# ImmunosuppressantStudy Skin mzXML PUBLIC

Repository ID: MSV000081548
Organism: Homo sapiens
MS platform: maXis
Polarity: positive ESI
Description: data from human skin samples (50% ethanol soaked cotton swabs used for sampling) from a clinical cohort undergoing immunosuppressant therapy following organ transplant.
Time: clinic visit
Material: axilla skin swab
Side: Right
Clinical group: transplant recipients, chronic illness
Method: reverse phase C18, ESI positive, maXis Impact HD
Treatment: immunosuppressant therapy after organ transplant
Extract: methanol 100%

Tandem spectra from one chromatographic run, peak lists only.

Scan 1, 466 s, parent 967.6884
115.112 [1.4]
116.117 [0.5]
117.091 [0.8]
173.152 [2.3]
174.158 [0.7]
175.135 [0.5]
231.194 [0.8]
232.197 [0.9]
963.735 [1.8]
964.739 [2.2]
965.749 [0.6]
967.690 [100.0]

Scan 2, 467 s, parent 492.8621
115.112 [70.2]
117.091 [56.9]
173.154 [95.9]
273.167 [48.1]
311.219 [60.4]
369.263 [69.0]
371.239 [100.0]
389.248 [56.2]
427.300 [49.9]
429.281 [86.2]
445.312 [46.2]
447.293 [52.2]
485.346 [58.9]
487.322 [44.4]

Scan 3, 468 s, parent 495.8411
115.113 [1.0]
173.154 [2.6]
311.220 [1.1]
369.260 [2.1]
371.240 [1.6]
387.269 [1.0]
429.279 [1.7]
445.310 [1.2]
495.842 [100.0]

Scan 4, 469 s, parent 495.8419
115.112 [1.2]
173.154 [1.3]
311.218 [1.5]
331.209 [0.9]
369.262 [1.4]
371.238 [1.1]
389.250 [1.3]
427.304 [1.2]
429.280 [0.9]
447.292 [1.2]
495.841 [100.0]

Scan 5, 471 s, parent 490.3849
115.111 [50.6]
117.091 [44.1]
173.153 [100.0]
175.134 [32.3]
311.220 [39.2]
369.262 [34.0]
371.242 [59.0]
387.272 [34.4]
389.250 [41.7]
427.304 [37.0]
429.280 [40.0]
445.312 [24.1]
447.294 [48.5]
487.323 [25.5]

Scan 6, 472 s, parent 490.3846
117.092 [83.4]
173.154 [97.1]
233.174 [33.2]
311.216 [68.0]
313.201 [33.2]
369.261 [100.0]
371.238 [83.4]
387.274 [49.1]
389.249 [53.7]
429.281 [43.4]
445.321 [70.8]
447.294 [72.0]
448.292 [44.0]
487.321 [33.2]

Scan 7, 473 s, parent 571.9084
97.064 [44.4]
98.073 [46.9]
117.095 [79.0]
157.123 [100.0]
159.136 [38.3]
223.063 [38.3]
295.187 [51.9]
353.234 [91.4]
429.284 [70.4]
487.325 [51.9]
527.316 [38.3]
545.469 [44.4]
553.368 [50.6]
569.391 [45.7]

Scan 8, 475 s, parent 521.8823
115.111 [100.0]
117.091 [42.3]
173.154 [65.0]
175.131 [36.6]
231.195 [35.0]
311.217 [40.6]
369.263 [55.3]
371.242 [35.0]
387.268 [35.8]
389.254 [40.6]
429.274 [48.0]
487.337 [34.2]
505.341 [58.5]
520.315 [36.6]

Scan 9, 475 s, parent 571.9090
117.091 [100.0]
157.122 [50.9]
181.125 [63.6]
281.949 [56.3]
295.180 [76.4]
331.209 [61.8]
353.224 [89.1]
371.239 [80.0]
411.231 [60.0]
411.279 [54.5]
414.289 [69.1]
545.365 [89.1]
553.371 [72.7]
569.541 [58.2]

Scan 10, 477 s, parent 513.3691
115.112 [33.9]
117.092 [66.9]
173.154 [100.0]
175.134 [20.4]
311.219 [31.9]
369.261 [46.6]
371.241 [26.9]
387.271 [34.7]
427.302 [27.0]
429.281 [48.2]
445.313 [44.3]
485.346 [20.4]
487.323 [22.6]
503.353 [26.4]

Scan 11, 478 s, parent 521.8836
115.112 [47.3]
117.092 [68.6]
173.153 [100.0]
231.195 [24.6]
311.220 [38.5]
369.261 [50.0]
371.240 [42.6]
387.270 [31.8]
427.302 [29.5]
429.282 [52.0]
445.314 [31.1]
485.345 [25.6]
487.323 [30.1]
505.332 [42.5]

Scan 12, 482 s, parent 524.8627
173.153 [1.4]
371.241 [1.0]
429.283 [1.0]
524.863 [100.0]

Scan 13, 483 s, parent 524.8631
115.112 [1.3]
173.154 [1.6]
311.220 [1.3]
369.260 [1.2]
371.240 [1.2]
427.302 [1.1]
429.280 [1.2]
505.334 [1.0]
524.862 [100.0]

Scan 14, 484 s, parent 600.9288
99.081 [23.8]
115.079 [36.6]
157.122 [100.0]
162.012 [21.9]
215.164 [60.4]
295.186 [37.2]
313.210 [20.1]
345.999 [21.3]
371.186 [20.7]
371.243 [26.2]
429.276 [53.0]
445.071 [21.9]
527.338 [21.3]
582.398 [24.4]

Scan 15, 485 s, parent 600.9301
139.111 [29.8]
157.125 [100.0]
177.090 [33.6]
215.167 [48.1]
243.020 [29.8]
255.116 [32.7]
300.813 [36.5]
411.278 [37.5]
429.282 [37.5]
448.293 [51.0]
524.376 [34.6]
569.467 [44.2]
582.382 [60.6]
582.914 [37.5]

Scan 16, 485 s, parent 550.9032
117.091 [43.4]
173.154 [100.0]
231.194 [35.7]
273.167 [24.7]
287.145 [21.4]
313.197 [27.5]
331.216 [30.2]
369.264 [61.0]
379.042 [20.9]
428.297 [22.0]
429.282 [58.8]
501.328 [23.1]
502.345 [21.4]

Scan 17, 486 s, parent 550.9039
115.112 [33.3]
117.091 [40.0]
173.154 [100.0]
175.131 [23.1]
231.195 [29.4]
233.176 [19.4]
311.219 [20.3]
331.209 [18.7]
369.258 [25.8]
371.237 [23.3]
389.249 [17.3]
429.287 [38.4]
487.322 [20.1]
503.351 [18.9]

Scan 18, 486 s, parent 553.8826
173.154 [2.5]
231.195 [1.8]
273.170 [1.2]
311.220 [1.5]
331.215 [1.1]
371.240 [1.6]
387.270 [1.6]
390.257 [1.4]
427.305 [1.6]
429.282 [1.5]
447.292 [2.0]
505.336 [1.8]
550.632 [1.2]
553.883 [100.0]

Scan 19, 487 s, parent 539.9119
115.113 [40.7]
117.090 [87.5]
173.154 [100.0]
174.157 [22.6]
175.132 [31.8]
233.174 [26.2]
311.216 [44.3]
369.264 [28.2]
387.269 [21.3]
427.302 [34.4]
429.283 [36.2]
445.311 [28.9]
485.348 [23.0]
487.325 [33.1]

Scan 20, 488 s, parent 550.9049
115.113 [45.7]
117.092 [38.3]
173.154 [100.0]
231.196 [30.0]
233.175 [18.2]
311.220 [27.8]
369.261 [33.4]
371.240 [35.4]
387.270 [24.5]
389.248 [16.9]
427.303 [25.4]
429.282 [29.6]
445.313 [28.1]
505.337 [20.3]

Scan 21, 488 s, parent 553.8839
115.112 [1.0]
173.154 [1.3]
429.281 [0.9]
553.884 [100.0]

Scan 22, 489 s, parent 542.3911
115.112 [51.3]
117.091 [65.9]
173.154 [100.0]
175.133 [17.2]
231.195 [19.8]
233.174 [19.3]
311.219 [42.6]
369.260 [42.2]
371.240 [34.8]
387.272 [28.2]
427.302 [23.1]
429.281 [43.7]
445.314 [22.8]
487.323 [23.1]

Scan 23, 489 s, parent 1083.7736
115.112 [1.1]
117.091 [0.7]
173.154 [2.4]
174.157 [0.7]
231.194 [0.8]
1079.820 [2.0]
1080.822 [1.7]
1083.776 [100.0]

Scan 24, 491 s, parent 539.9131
115.077 [14.7]
115.111 [38.5]
117.091 [85.4]
173.153 [100.0]
175.133 [21.1]
233.174 [24.7]
311.219 [36.8]
369.261 [38.6]
371.240 [37.2]
387.270 [25.2]
429.280 [38.4]
445.311 [19.2]
485.344 [19.6]
487.324 [17.1]

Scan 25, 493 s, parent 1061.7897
115.112 [27.4]
116.116 [5.2]
117.092 [26.3]
157.125 [4.2]
159.138 [4.5]
173.153 [100.0]
174.158 [9.4]
175.132 [15.9]
189.151 [4.5]
231.195 [16.0]
233.175 [9.6]
289.238 [10.3]
291.213 [5.3]
347.277 [5.6]

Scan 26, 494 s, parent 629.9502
81.035 [43.4]
101.098 [49.4]
115.075 [75.9]
117.099 [47.0]
157.122 [100.0]
164.907 [39.8]
319.920 [41.0]
389.252 [50.6]
447.285 [57.8]
488.405 [43.4]
545.358 [48.2]
553.414 [45.8]
564.375 [50.6]
611.399 [96.4]

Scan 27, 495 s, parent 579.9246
115.113 [47.2]
117.090 [54.7]
173.153 [100.0]
175.135 [33.3]
231.197 [65.9]
311.217 [30.0]
313.197 [30.0]
371.237 [30.3]
387.263 [37.5]
427.310 [31.1]
429.280 [39.7]
485.340 [36.0]
543.389 [31.5]
563.371 [26.6]

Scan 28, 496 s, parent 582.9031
115.113 [1.8]
173.152 [2.3]
231.194 [1.7]
311.218 [2.2]
370.257 [1.7]
371.240 [1.2]
387.267 [1.2]
389.250 [1.3]
427.308 [1.3]
429.284 [2.3]
445.312 [1.2]
503.357 [1.2]
563.377 [1.4]
582.904 [100.0]

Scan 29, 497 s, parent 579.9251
115.112 [44.3]
117.092 [50.8]
173.154 [100.0]
231.196 [48.8]
233.174 [22.4]
311.219 [24.3]
371.241 [39.4]
387.270 [20.6]
427.302 [22.0]
429.283 [34.6]
445.314 [20.6]
447.292 [20.3]
487.324 [20.6]
543.388 [19.9]

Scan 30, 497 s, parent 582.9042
115.112 [0.9]
173.154 [2.2]
582.904 [100.0]

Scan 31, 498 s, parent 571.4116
115.112 [52.4]
117.091 [71.6]
173.154 [100.0]
231.195 [26.7]
233.175 [34.4]
311.219 [39.6]
369.261 [38.8]
371.241 [46.0]
387.270 [30.7]
427.302 [29.5]
429.280 [56.8]
445.313 [36.7]
485.344 [23.7]
487.326 [28.1]

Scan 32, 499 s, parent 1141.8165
115.112 [1.3]
117.091 [0.5]
173.153 [3.1]
174.156 [0.8]
231.195 [1.1]
1137.863 [2.6]
1138.865 [1.8]
1139.865 [0.5]
1141.817 [100.0]

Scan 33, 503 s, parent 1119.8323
101.095 [10.1]
115.075 [9.8]
115.112 [42.0]
116.116 [8.4]
117.093 [28.8]
173.154 [100.0]
174.156 [14.6]
175.135 [22.4]
175.161 [9.8]
231.195 [23.0]
233.179 [13.4]
279.137 [7.4]
582.397 [6.6]
582.901 [6.6]

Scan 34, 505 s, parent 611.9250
115.111 [0.7]
173.153 [3.3]
311.218 [1.0]
369.259 [2.2]
371.242 [1.1]
429.279 [2.0]
485.345 [0.8]
487.321 [0.9]
503.355 [1.1]
543.382 [1.1]
563.379 [1.3]
582.394 [0.8]
611.925 [100.0]

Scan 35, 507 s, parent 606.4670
115.113 [33.9]
117.091 [35.2]
173.154 [100.0]
174.158 [12.9]
175.133 [24.4]
231.194 [33.3]
233.174 [16.2]
311.219 [15.4]
369.260 [16.8]
371.239 [25.7]
387.272 [16.1]
427.302 [12.4]
429.281 [25.1]
487.322 [12.6]

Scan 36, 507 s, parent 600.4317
115.112 [40.6]
117.091 [49.6]
173.153 [100.0]
175.132 [18.6]
231.195 [24.3]
233.172 [24.5]
311.219 [28.6]
369.260 [24.8]
371.240 [32.4]
387.270 [20.8]
429.282 [35.4]
445.312 [20.0]
485.343 [23.9]
487.323 [15.9]

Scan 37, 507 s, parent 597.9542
115.111 [43.5]
117.092 [57.2]
173.154 [100.0]
174.159 [15.5]
175.134 [22.8]
231.196 [20.9]
233.174 [25.8]
311.219 [23.9]
369.260 [23.3]
371.241 [32.4]
387.269 [16.9]
429.282 [27.7]
445.313 [14.3]
543.387 [15.8]

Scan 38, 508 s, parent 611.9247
115.112 [0.9]
173.153 [1.8]
371.239 [0.7]
429.282 [0.7]
611.925 [100.0]

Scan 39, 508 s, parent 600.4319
115.112 [43.2]
117.091 [60.9]
173.153 [100.0]
175.132 [22.1]
231.194 [23.5]
233.173 [18.5]
311.218 [27.4]
369.261 [26.3]
371.238 [31.4]
387.271 [21.1]
427.301 [23.4]
429.281 [35.4]
445.312 [19.3]
487.323 [18.7]

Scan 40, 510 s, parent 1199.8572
115.112 [1.4]
117.091 [0.7]
173.153 [3.6]
174.157 [0.8]
231.195 [1.1]
1194.900 [0.5]
1195.904 [2.2]
1196.903 [1.6]
1197.905 [0.8]
1199.858 [100.0]

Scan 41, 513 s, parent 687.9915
115.077 [66.9]
157.121 [88.5]
158.128 [33.8]
176.140 [37.4]
216.166 [61.9]
233.177 [32.4]
349.255 [36.7]
353.228 [36.0]
411.272 [34.5]
603.420 [35.3]
611.425 [81.3]
611.924 [100.0]
661.450 [33.1]
685.435 [79.2]

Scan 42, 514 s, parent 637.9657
115.112 [66.9]
117.091 [62.2]
173.153 [100.0]
175.132 [46.5]
231.193 [55.5]
233.175 [40.6]
311.218 [20.2]
371.239 [36.7]
429.283 [33.3]
505.344 [19.9]
543.376 [24.9]
561.402 [28.3]
611.423 [50.7]
611.929 [31.9]

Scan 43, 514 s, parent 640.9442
115.113 [2.4]
117.093 [1.6]
173.152 [4.6]
311.220 [1.4]
313.200 [1.7]
369.257 [2.4]
371.238 [3.3]
429.281 [1.9]
445.318 [2.0]
485.343 [1.6]
611.426 [5.7]
611.924 [5.3]
621.416 [2.2]
640.946 [100.0]

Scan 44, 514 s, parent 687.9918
87.980 [25.5]
148.053 [25.5]
157.119 [63.6]
158.123 [23.0]
177.116 [21.2]
377.125 [21.8]
586.491 [23.6]
611.414 [33.9]
611.464 [41.2]
611.926 [43.6]
612.428 [21.8]
685.433 [100.0]
686.376 [30.9]
686.438 [77.6]

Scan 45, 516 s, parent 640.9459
115.112 [1.2]
173.154 [2.1]
231.195 [1.0]
311.219 [0.8]
369.262 [1.1]
371.239 [1.0]
429.282 [1.3]
487.324 [0.8]
640.946 [100.0]

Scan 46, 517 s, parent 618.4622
115.077 [19.8]
115.111 [17.0]
117.091 [100.0]
135.075 [12.7]
173.153 [33.9]
175.131 [32.5]
201.962 [13.4]
233.176 [18.4]
331.957 [17.0]
475.997 [17.0]
477.991 [24.7]
540.007 [19.1]
558.021 [20.1]
559.525 [26.9]

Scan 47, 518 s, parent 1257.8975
115.112 [2.6]
117.091 [1.2]
173.154 [5.5]
174.158 [1.5]
175.134 [0.6]
231.197 [1.5]
232.198 [0.6]
233.175 [0.7]
289.238 [0.6]
1252.941 [1.7]
1253.943 [3.7]
1254.947 [3.1]
1255.953 [1.5]
1257.900 [100.0]

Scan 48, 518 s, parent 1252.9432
101.097 [3.6]
115.112 [38.3]
117.091 [21.1]
157.123 [4.1]
159.137 [4.1]
173.154 [100.0]
174.157 [18.3]
175.133 [14.5]
231.195 [36.9]
232.198 [6.5]
233.174 [9.0]
289.237 [9.5]
347.276 [5.3]
1252.942 [65.3]

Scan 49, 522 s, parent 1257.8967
115.112 [1.7]
116.116 [0.6]
117.090 [0.6]
173.154 [4.8]
174.156 [1.4]
175.133 [0.9]
231.194 [1.8]
289.237 [0.5]
1252.937 [0.8]
1253.945 [2.4]
1254.947 [2.4]
1255.944 [1.1]
1257.897 [100.0]

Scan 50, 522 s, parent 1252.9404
101.096 [4.0]
115.112 [37.3]
117.092 [15.3]
157.122 [5.0]
159.140 [4.7]
173.153 [100.0]
174.157 [14.2]
175.132 [14.1]
231.195 [30.5]
232.197 [4.7]
233.174 [11.7]
289.236 [8.3]
347.278 [6.1]
1252.938 [48.6]

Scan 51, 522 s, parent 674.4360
184.886 [2.0]
640.443 [100.0]
640.944 [79.0]
641.347 [2.3]
641.445 [40.2]
641.945 [17.6]
642.451 [2.5]
670.976 [4.7]

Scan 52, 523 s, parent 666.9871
115.111 [35.3]
117.092 [32.1]
173.154 [100.0]
231.196 [30.3]
233.174 [23.0]
311.218 [19.9]
369.260 [19.6]
371.238 [25.8]
429.283 [20.4]
445.314 [17.6]
485.347 [22.1]
487.320 [22.7]
640.441 [45.8]
640.946 [29.6]

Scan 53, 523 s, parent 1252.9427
115.077 [4.7]
115.111 [35.7]
117.092 [18.7]
157.122 [8.7]
159.139 [7.5]
173.154 [100.0]
174.156 [12.6]
175.130 [9.4]
231.195 [25.0]
233.175 [11.5]
289.238 [6.4]
291.220 [6.2]
405.314 [4.3]
1252.947 [35.6]

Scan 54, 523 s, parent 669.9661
115.112 [1.2]
117.093 [1.0]
173.154 [4.1]
174.157 [1.6]
231.195 [3.0]
369.260 [1.6]
371.241 [1.2]
387.272 [1.0]
429.281 [1.3]
487.324 [1.1]
543.382 [1.0]
640.446 [5.1]
640.945 [2.0]
669.967 [100.0]

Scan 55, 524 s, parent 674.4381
215.151 [3.5]
368.962 [3.7]
639.170 [3.6]
640.443 [100.0]
640.942 [87.2]
641.365 [3.5]
641.448 [28.5]
641.950 [9.8]
669.463 [4.7]
669.965 [6.8]
670.466 [9.9]
670.970 [72.1]
671.474 [16.8]
671.973 [7.6]

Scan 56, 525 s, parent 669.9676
115.113 [1.1]
173.154 [2.9]
231.196 [1.0]
369.260 [0.8]
371.241 [0.9]
429.284 [0.9]
669.968 [100.0]

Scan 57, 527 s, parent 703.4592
669.466 [100.0]
669.967 [66.9]
670.468 [31.7]
670.969 [9.7]
671.478 [3.7]

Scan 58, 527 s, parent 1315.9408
115.112 [1.5]
116.113 [0.8]
117.093 [2.9]
173.152 [8.8]
174.157 [1.2]
231.195 [2.4]
232.201 [0.9]
233.176 [0.8]
289.239 [0.8]
1310.980 [2.7]
1311.987 [3.9]
1312.980 [3.1]
1313.981 [1.8]
1315.940 [100.0]

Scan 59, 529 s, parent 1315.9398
115.112 [1.6]
117.091 [1.0]
173.154 [4.9]
174.157 [1.3]
175.134 [0.7]
231.194 [1.9]
232.198 [0.8]
233.176 [0.8]
289.236 [0.6]
1310.979 [1.4]
1311.987 [3.4]
1312.982 [1.9]
1313.988 [0.9]
1315.939 [100.0]

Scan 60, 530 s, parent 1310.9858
115.074 [5.1]
115.112 [36.9]
116.115 [4.5]
117.091 [22.0]
157.121 [7.4]
173.154 [100.0]
174.156 [6.4]
175.133 [6.8]
231.196 [29.9]
232.197 [4.4]
233.174 [9.7]
289.237 [8.6]
347.282 [5.6]
1310.987 [39.5]

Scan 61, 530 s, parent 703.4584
669.465 [100.0]
669.968 [79.2]
670.467 [32.5]
670.968 [11.3]
671.470 [4.7]

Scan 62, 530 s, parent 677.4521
87.977 [4.8]
115.110 [11.5]
173.152 [18.1]
174.164 [6.4]
175.134 [8.0]
233.172 [7.7]
249.059 [4.7]
305.069 [4.8]
362.933 [5.4]
469.172 [5.0]
501.319 [5.3]
672.971 [4.7]
675.443 [5.1]
677.452 [100.0]

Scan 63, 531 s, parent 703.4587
669.464 [100.0]
669.966 [81.2]
670.468 [33.2]
670.973 [6.6]
671.468 [4.8]

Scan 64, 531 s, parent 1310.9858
115.074 [6.9]
115.111 [24.3]
117.092 [13.0]
157.124 [6.3]
173.153 [100.0]
174.157 [8.2]
175.132 [11.4]
231.194 [23.4]
233.175 [11.9]
289.238 [11.7]
291.219 [5.5]
347.279 [8.6]
669.473 [5.1]
1310.989 [39.6]

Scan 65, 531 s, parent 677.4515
117.091 [15.7]
127.111 [5.5]
173.154 [22.6]
174.154 [6.0]
175.135 [6.5]
179.054 [6.3]
233.172 [8.9]
360.052 [5.6]
374.847 [5.5]
603.405 [5.5]
640.441 [6.7]
640.923 [5.5]
658.277 [6.5]
677.453 [100.0]

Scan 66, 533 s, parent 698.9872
115.112 [3.3]
117.092 [1.7]
173.154 [7.1]
174.158 [1.4]
231.195 [2.1]
311.218 [1.5]
369.261 [1.8]
371.239 [2.2]
427.302 [2.0]
429.281 [2.2]
669.466 [8.5]
669.965 [5.9]
670.466 [1.4]
698.988 [100.0]

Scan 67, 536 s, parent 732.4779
698.485 [100.0]
698.606 [2.5]
698.986 [78.2]
699.489 [33.3]
699.994 [14.5]
700.492 [3.7]

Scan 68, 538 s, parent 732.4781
698.486 [100.0]
698.986 [83.2]
699.487 [42.8]
699.986 [16.6]
700.490 [4.6]

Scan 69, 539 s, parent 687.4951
115.112 [41.7]
117.091 [34.5]
173.154 [100.0]
174.157 [12.7]
231.195 [22.5]
233.174 [13.5]
311.219 [19.0]
369.261 [17.7]
371.239 [21.9]
427.301 [12.8]
429.281 [24.7]
445.312 [12.7]
485.344 [10.7]
487.322 [15.0]

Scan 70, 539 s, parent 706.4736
87.977 [4.2]
115.110 [9.4]
117.090 [7.5]
173.151 [14.9]
174.160 [4.0]
231.195 [4.7]
291.209 [3.6]
457.312 [4.6]
463.298 [3.6]
503.291 [3.9]
559.521 [3.6]
686.583 [4.0]
697.779 [4.3]
706.472 [100.0]

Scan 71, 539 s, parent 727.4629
83.061 [3.1]
101.071 [3.8]
115.115 [4.3]
173.153 [4.8]
313.198 [3.5]
331.151 [2.5]
696.991 [2.8]
698.484 [100.0]
698.785 [2.6]
698.986 [68.8]
699.486 [38.9]
699.988 [9.5]
700.499 [3.3]
701.011 [3.3]

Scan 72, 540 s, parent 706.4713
117.091 [10.5]
173.154 [10.7]
175.134 [5.8]
191.014 [4.2]
231.190 [6.2]
247.971 [3.9]
272.196 [4.1]
400.965 [4.2]
561.326 [4.8]
699.780 [5.2]
704.459 [4.9]
704.788 [6.7]
704.966 [4.7]
706.471 [100.0]

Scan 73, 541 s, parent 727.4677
115.110 [3.7]
117.093 [5.4]
173.153 [20.0]
174.156 [4.3]
231.194 [5.6]
369.260 [3.7]
371.241 [6.9]
445.310 [6.0]
487.327 [4.2]
677.506 [5.3]
698.484 [100.0]
698.988 [72.0]
699.488 [41.6]
699.985 [12.1]

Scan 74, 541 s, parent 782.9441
163.152 [4.2]
186.103 [4.3]
190.112 [3.3]
429.294 [3.4]
467.271 [3.4]
553.390 [3.2]
669.462 [3.2]
698.483 [100.0]
698.988 [92.9]
699.214 [4.3]
699.489 [34.3]
699.989 [15.3]
700.495 [5.6]
709.478 [3.4]

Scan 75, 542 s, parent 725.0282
115.112 [45.5]
117.091 [43.5]
173.154 [100.0]
175.134 [19.1]
214.155 [17.1]
231.194 [37.9]
233.173 [25.8]
369.261 [15.8]
429.281 [24.4]
487.329 [21.3]
659.470 [16.7]
698.486 [56.3]
698.985 [50.8]
699.487 [18.1]

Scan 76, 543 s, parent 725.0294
115.112 [45.4]
117.091 [34.3]
173.154 [100.0]
175.134 [11.8]
185.134 [17.2]
214.154 [24.8]
231.195 [35.3]
233.173 [18.9]
289.236 [12.0]
311.219 [11.7]
369.260 [17.6]
371.240 [18.2]
387.270 [11.0]
429.281 [23.1]

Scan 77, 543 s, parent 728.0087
115.113 [1.9]
173.154 [3.7]
185.134 [1.0]
214.154 [0.8]
231.195 [1.6]
371.239 [0.8]
429.283 [1.0]
487.326 [0.7]
698.486 [0.6]
728.009 [100.0]

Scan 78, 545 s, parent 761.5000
727.507 [100.0]
728.007 [75.5]
728.509 [44.1]
729.009 [11.7]
729.511 [8.4]

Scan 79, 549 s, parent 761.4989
727.506 [100.0]
728.007 [88.6]
728.507 [49.4]
729.009 [15.9]
729.515 [4.4]

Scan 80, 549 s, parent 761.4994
727.407 [2.1]
727.507 [100.0]
728.007 [94.9]
728.510 [41.7]
729.010 [18.0]
729.510 [5.4]

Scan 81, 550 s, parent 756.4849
83.062 [4.2]
173.153 [11.9]
214.154 [4.6]
231.196 [4.7]
289.240 [3.8]
347.280 [6.7]
371.245 [5.2]
445.319 [3.6]
727.507 [100.0]
728.007 [60.7]
728.510 [27.5]
729.010 [16.7]
729.509 [7.6]
754.565 [3.1]

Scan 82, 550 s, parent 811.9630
189.084 [3.4]
342.949 [3.3]
472.421 [3.3]
687.607 [3.5]
727.509 [83.9]
727.838 [3.2]
727.916 [3.8]
728.007 [100.0]
728.375 [4.8]
728.510 [67.1]
729.005 [26.1]
729.515 [9.7]
740.015 [3.5]
809.659 [3.8]

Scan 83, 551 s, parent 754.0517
115.111 [31.3]
117.092 [29.1]
173.153 [100.0]
175.131 [16.2]
185.134 [17.0]
231.196 [49.3]
371.243 [15.9]
387.270 [14.6]
429.284 [21.8]
445.314 [14.2]
487.323 [15.9]
727.508 [97.0]
728.007 [75.6]
728.512 [21.0]

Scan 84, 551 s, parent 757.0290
115.112 [2.1]
173.155 [9.2]
214.156 [2.2]
231.195 [3.0]
233.176 [2.3]
311.220 [2.4]
371.243 [2.9]
429.281 [2.9]
485.342 [1.9]
727.506 [32.1]
728.009 [13.6]
728.515 [5.3]
729.016 [1.9]
757.030 [100.0]

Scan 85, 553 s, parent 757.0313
115.112 [2.2]
117.092 [1.0]
173.154 [4.8]
185.135 [1.0]
214.155 [1.2]
231.195 [2.3]
289.237 [0.9]
369.261 [1.0]
371.241 [1.3]
429.284 [1.4]
487.326 [1.2]
727.508 [1.8]
728.012 [1.3]
757.031 [100.0]

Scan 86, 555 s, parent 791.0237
204.138 [2.2]
756.383 [2.9]
756.527 [100.0]
757.029 [93.0]
757.530 [45.2]
758.032 [21.0]
758.534 [3.2]
759.034 [2.6]
788.892 [4.3]

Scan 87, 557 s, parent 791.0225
756.526 [87.6]
757.029 [100.0]
757.530 [39.4]
758.033 [25.3]
758.534 [4.7]

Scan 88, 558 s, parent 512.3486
117.091 [9.7]
173.154 [13.5]
213.989 [10.9]
311.214 [17.9]
369.268 [14.1]
371.247 [10.0]
379.247 [11.7]
408.284 [10.6]
429.284 [12.3]
447.296 [18.2]
505.328 [11.7]
512.349 [100.0]

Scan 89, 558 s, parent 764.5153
87.040 [4.2]
115.112 [7.5]
117.091 [10.3]
152.022 [4.2]
173.154 [11.7]
175.171 [4.3]
222.139 [4.5]
233.173 [8.9]
561.345 [5.2]
677.451 [5.6]
727.486 [4.6]
728.005 [6.7]
748.170 [4.2]
764.514 [100.0]

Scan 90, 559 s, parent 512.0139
87.046 [12.4]
195.971 [9.7]
274.165 [10.0]
279.113 [10.0]
289.083 [10.0]
331.200 [13.3]
350.234 [11.8]
371.232 [11.5]
387.282 [18.7]
429.278 [10.0]
469.310 [9.7]
478.409 [10.0]
505.333 [16.3]
512.013 [100.0]

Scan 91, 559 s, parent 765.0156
115.079 [6.0]
115.111 [10.3]
173.156 [10.2]
175.160 [5.0]
177.143 [6.2]
233.171 [6.4]
317.877 [5.0]
371.258 [5.7]
378.124 [5.0]
577.370 [6.0]
583.394 [5.3]
727.490 [5.6]
749.042 [5.7]
765.013 [100.0]
